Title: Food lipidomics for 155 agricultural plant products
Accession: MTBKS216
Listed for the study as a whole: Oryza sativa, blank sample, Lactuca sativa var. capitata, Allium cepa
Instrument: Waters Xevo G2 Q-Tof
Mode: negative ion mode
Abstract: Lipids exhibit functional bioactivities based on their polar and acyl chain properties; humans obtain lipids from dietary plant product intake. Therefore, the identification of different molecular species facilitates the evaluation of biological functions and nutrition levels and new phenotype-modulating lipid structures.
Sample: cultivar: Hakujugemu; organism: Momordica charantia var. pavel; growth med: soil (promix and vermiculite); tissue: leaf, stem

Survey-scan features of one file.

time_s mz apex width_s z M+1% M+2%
364 978.7585 3.5e2 4 - - -
364 134.0342 2.1e2 7 - - -
364 320.7228 2.0e2 5 - - -
364 871.6513 6.6e2 5 - - -
364 938.5536 3.7e2 4 - - -
364 954.7273 3.0e2 8 - - -
364 672.4606 2.3e2 5 - - -
365 694.4444 4.5e2 4 - - -
366 106.0431 4.1e2 5 - - -
366 730.6311 4.8e2 3 - - -
366 599.5202 4.4e2 5 - - -
367 1031.7464 5.6e2 5 1 57 -
367 811.6231 2.9e2 4 - - -
367 148.0484 2.1e2 9 - - -
368 691.4350 6.8e2 12 - - -
368 872.6660 6.3e2 7 - - -
368 957.7145 6.2e2 6 1 68 -
368 872.5875 5.6e2 8 - - -
368 1053.7728 4.5e2 9 - - -
368 742.6595 4.2e2 4 - - -
368 696.6519 2.7e2 7 - - -
369 666.6386 3.5e2 2 - - -
369 841.5837 3.4e2 5 - - -
369 939.5342 2.2e2 5 - - -
369 197.8082 7.5e2 19 - - -
369 840.5625 5.1e2 2 - - -
370 144.8837 3.8e2 4 - - -
370 695.4625 3.8e2 6 - - -
370 896.6447 2.8e2 7 - - -
370 1101.7188 3.2e2 5 - - -
370 912.7054 2.3e2 6 - - -
370 123.0560 2.1e2 11 - - -
371 109.0393 6.1e2 13 - - -
371 784.6699 2.1e2 4 - - -
372 1067.7449 2.8e2 5 - - -
373 792.6798 6.2e2 4 - - -
373 757.6671 4.8e2 6 - - -
373 693.4573 4.5e2 4 - - -
373 937.5326 3.7e2 5 - - -
373 866.6372 2.1e2 5 - - -
374 761.6067 5.4e2 6 - - -
374 840.5766 3.3e2 5 - - -
374 797.6738 2.4e2 6 - - -
374 1103.6843 2.3e2 6 - - -
375 1066.7411 2.4e2 2 - - -
375 935.7108 4.9e2 4 - - -
375 938.5296 3.5e2 5 1 82 -
375 106.0417 3.1e2 5 - - -
376 898.7215 5.5e2 3 - - -
376 795.6380 5.5e2 3 - - -
376 144.8775 2.6e2 2 - - -
376 750.6371 2.6e2 2 - - -
376 960.7372 4.4e2 2 - - -
376 1031.7828 3.9e2 5 - - -
376 691.4304 3.9e2 4 - - -
376 899.7364 2.8e2 2 - - -
376 320.7150 2.6e2 4 - - -
376 996.7075 3.0e2 5 - - -
376 137.0103 2.6e2 2 - - -
376 495.4735 2.3e2 3 - - -
376 952.5531 2.1e2 3 - - -
376 134.8972 2.1e2 2 - - -
376 602.5268 2.1e2 3 - - -
377 826.6333 3.4e2 3 - - -
377 195.8085 4.7e2 2 - - -
377 732.4444 3.8e2 2 - - -
377 937.7071 2.9e2 4 - - -
377 871.6443 2.2e2 2 - - -
377 896.6312 3.7e2 2 - - -
377 1059.7332 3.4e2 4 - - -
377 673.4712 2.4e2 2 - - -
377 982.7763 2.2e2 5 - - -
377 148.0484 2.0e2 2 - - -
377 960.7263 4.0e2 2 - - -
377 698.4795 3.4e2 2 - - -
377 124.0534 2.7e2 3 - - -
378 694.4607 3.3e2 3 - - -
378 854.6645 5.2e2 2 - - -
378 199.8045 4.7e2 6 - - -
378 601.5193 4.2e2 4 - - -
378 322.7137 4.1e2 3 - - -
378 144.8815 3.2e2 8 - - -
378 970.7485 2.6e2 3 - - -
379 693.4478 6.3e2 8 - - -
379 870.5667 6.0e2 4 - - -
379 691.4374 5.8e2 11 - - -
379 134.8922 3.0e2 5 - - -
380 1074.7505 4.8e2 5 - - -
380 195.8107 4.8e2 6 - - -
381 903.6715 7.1e2 3 - - -
381 1293.1420 5.5e2 3 - - -
381 1047.7024 5.0e2 5 - - -
381 968.7306 2.4e2 7 1 75 -
381 842.6579 2.1e2 6 - - -
381 573.4855 5.9e2 6 - - -
381 1047.7250 4.2e2 6 1 71 71
381 924.6917 2.5e2 7 - - -
382 1292.1480 2.7e2 3 - - -
382 1075.7566 2.5e2 5 - - -
383 524.5142 6.1e2 5 - - -
383 808.6443 3.8e2 2 - - -
383 840.5795 3.4e2 2 - - -
383 878.6564 5.1e2 3 - - -
383 1440.9094 4.1e2 3 - - -
383 929.7245 3.0e2 4 - - -
383 727.6706 2.8e2 3 - - -
383 912.7065 2.6e2 2 - - -
383 952.5134 2.4e2 5 - - -
383 1463.9010 2.2e2 8 - - -
384 747.6406 5.8e2 6 1 70 -
384 574.4914 3.1e2 5 - - -
384 1055.7589 2.4e2 8 - - -
384 107.0228 5.7e2 4 - - -
384 671.4578 5.0e2 4 - - -
384 897.6454 2.7e2 3 - - -
384 869.6117 6.1e2 2 - - -
384 142.8814 3.2e2 7 - - -
384 136.0524 2.2e2 5 - - -
385 928.7364 3.6e2 3 - - -
385 914.6776 3.2e2 2 - - -
385 1056.7753 2.5e2 3 - - -
385 1464.8928 2.2e2 2 - - -
385 485.2869 2.0e2 2 - - -
385 1439.8763 5.0e2 3 - - -
385 876.6542 4.7e2 3 - - -
385 199.8088 3.2e2 3 - - -
385 938.5342 2.9e2 3 - - -
385 796.6817 2.0e2 1 - - -
385 180.8412 7.1e2 10 - - -
385 884.6588 4.0e2 1 - - -
385 121.0355 2.4e2 3 - - -
386 820.6420 5.8e2 1 - - -
386 884.6430 4.8e2 3 - - -
386 1068.7445 4.7e2 3 - - -
386 787.6720 4.6e2 4 - - -
386 1008.7886 3.6e2 3 - - -
386 777.6810 5.2e2 3 - - -
386 168.9875 4.0e2 2 - - -
386 123.0550 3.9e2 2 - - -
386 926.7135 3.4e2 2 - - -
386 812.6823 2.6e2 3 - - -
386 1084.7792 2.6e2 4 - - -
387 840.5721 4.0e2 2 - - -
387 807.6955 3.3e2 2 - - -
387 821.6401 3.0e2 3 - - -
387 134.8949 3.0e2 2 - - -
387 752.6778 2.1e2 4 - - -
387 299.2012 6.6e2 11 - - -
387 692.6545 4.9e2 3 - - -
387 761.6475 4.3e2 4 - - -
387 755.4404 2.2e2 3 - - -
387 730.6399 6.2e2 5 1 33 -
387 731.6290 3.0e2 3 - - -
387 842.5998 2.6e2 2 - - -
387 1083.7840 2.1e2 5 - - -
388 770.6811 4.9e2 5 - - -
388 1464.8988 3.0e2 3 - - -
388 808.6868 2.7e2 4 - - -
388 937.5421 4.6e2 3 - - -
388 807.6869 3.1e2 1 - - -
388 1444.9266 3.5e2 1 - - -
388 949.7173 2.4e2 2 - - -
388 219.8505 2.2e2 3 - - -
389 738.8102 3.8e2 1 - - -
389 477.4694 2.5e2 3 - - -
389 790.6186 2.4e2 4 - - -
389 320.7174 3.8e2 2 - - -
389 106.0413 3.0e2 3 - - -
389 322.7071 2.8e2 2 - - -
389 199.8027 2.6e2 2 - - -
389 822.5373 2.5e2 4 - - -
389 870.6239 5.3e2 5 - - -
389 869.6074 4.6e2 4 - - -
389 938.5228 3.0e2 2 - - -
389 950.7263 2.7e2 2 - - -
389 754.4290 2.1e2 2 - - -
390 672.4621 3.5e2 3 - - -
390 886.6662 5.2e2 3 - - -
390 615.5307 3.6e2 2 - - -
390 101.9344 2.3e2 5 - - -
391 696.4600 3.6e2 3 - - -
391 764.5954 4.7e2 1 - - -
391 869.6229 4.5e2 1 - - -
391 755.6383 3.5e2 2 - - -
391 123.0555 3.4e2 2 - - -
391 867.6599 5.6e2 5 - - -
391 908.6964 4.0e2 3 - - -
391 692.4332 3.4e2 2 - - -
391 885.6778 7.6e2 5 - - -
391 952.6285 3.2e2 2 - - -
392 134.8946 2.4e2 2 - - -
392 219.8444 2.3e2 2 - - -
392 615.5389 6.4e2 3 1 35 -
392 694.4522 4.2e2 3 - - -
392 672.4727 3.7e2 4 - - -
392 758.6521 2.6e2 1 - - -
392 871.6232 2.5e2 2 - - -
392 137.0102 2.3e2 2 - - -
392 299.2009 4.6e2 3 - - -
392 320.7179 2.2e2 4 - - -
